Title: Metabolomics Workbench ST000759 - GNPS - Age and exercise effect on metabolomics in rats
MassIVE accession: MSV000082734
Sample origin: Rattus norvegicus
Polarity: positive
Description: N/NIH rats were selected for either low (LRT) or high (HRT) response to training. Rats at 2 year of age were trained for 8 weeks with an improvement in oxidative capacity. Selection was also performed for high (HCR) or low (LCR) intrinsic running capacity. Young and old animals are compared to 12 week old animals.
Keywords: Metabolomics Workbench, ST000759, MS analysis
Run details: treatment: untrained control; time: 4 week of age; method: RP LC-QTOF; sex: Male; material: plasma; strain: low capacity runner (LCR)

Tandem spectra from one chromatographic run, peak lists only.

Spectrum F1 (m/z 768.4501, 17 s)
762.740 999
133.080 763
177.103 411
757.056 375
763.919 375
764.163 350
89.056 315
759.905 309
415.236 286
371.211 264
327.186 263
459.259 252
283.162 233
763.084 229
764.809 200
764.412 198
503.283 196
520.311 189
762.405 182
751.380 171
759.657 171
547.309 170

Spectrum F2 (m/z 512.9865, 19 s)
507.290 999
133.080 658
495.938 561
89.057 441
177.104 342
415.237 236
459.260 221
371.211 206
501.948 198
327.187 194
283.163 171
503.283 164
239.139 163
195.114 120
221.128 103
331.159 92
87.041 85
496.271 84
375.185 81
419.211 72
287.138 68
463.236 66

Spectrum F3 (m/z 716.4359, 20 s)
716.432 999
707.921 772
699.406 316
133.086 156
177.112 87
89.061 69
327.200 51
283.174 51
371.229 45
459.280 40
375.200 39
415.254 38
419.226 38
239.149 34
331.175 33
463.253 28
503.308 28
714.149 27
287.149 27
221.139 26
507.283 26

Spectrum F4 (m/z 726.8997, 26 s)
726.898 999
718.383 314
541.264 61
585.285 36
628.815 33
409.182 33
453.204 32
497.229 30
133.085 26
713.327 24
375.198 24
365.155 23
629.306 23
321.135 18
669.308 16
277.102 15
89.061 15
334.893 15
332.891 14
331.179 12
709.380 12
666.665 12

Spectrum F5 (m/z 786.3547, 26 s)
737.363 999
786.353 290
756.341 274

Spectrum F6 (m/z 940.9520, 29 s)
891.964 999
940.944 662
910.936 293
888.922 239
881.103 50
835.881 49
783.098 47
908.130 38
896.932 38
881.046 38
880.698 38
365.152 32

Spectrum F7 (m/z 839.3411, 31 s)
453.167 999
425.136 390
839.342 115

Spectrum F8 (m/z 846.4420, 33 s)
415.211 999
432.238 466
846.442 202
119.086 140
281.139 101
135.081 50
397.202 32

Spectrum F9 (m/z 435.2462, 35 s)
418.222 999
435.250 242
120.089 232
119.085 227
135.081 84
136.084 79
229.004 78
121.092 69
284.146 48
417.218 47
137.085 41
353.081 38
283.147 35

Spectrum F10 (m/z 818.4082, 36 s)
415.213 999
432.240 530
818.417 369
387.181 241
404.209 140
119.086 116
281.140 63
135.080 33

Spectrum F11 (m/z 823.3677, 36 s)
437.194 999
823.367 353
409.162 198
453.168 64

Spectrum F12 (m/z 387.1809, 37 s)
331.130 999
105.070 544
175.015 333
121.065 136
275.069 92
267.122 57
231.082 53
147.064 38
227.044 33
327.081 31
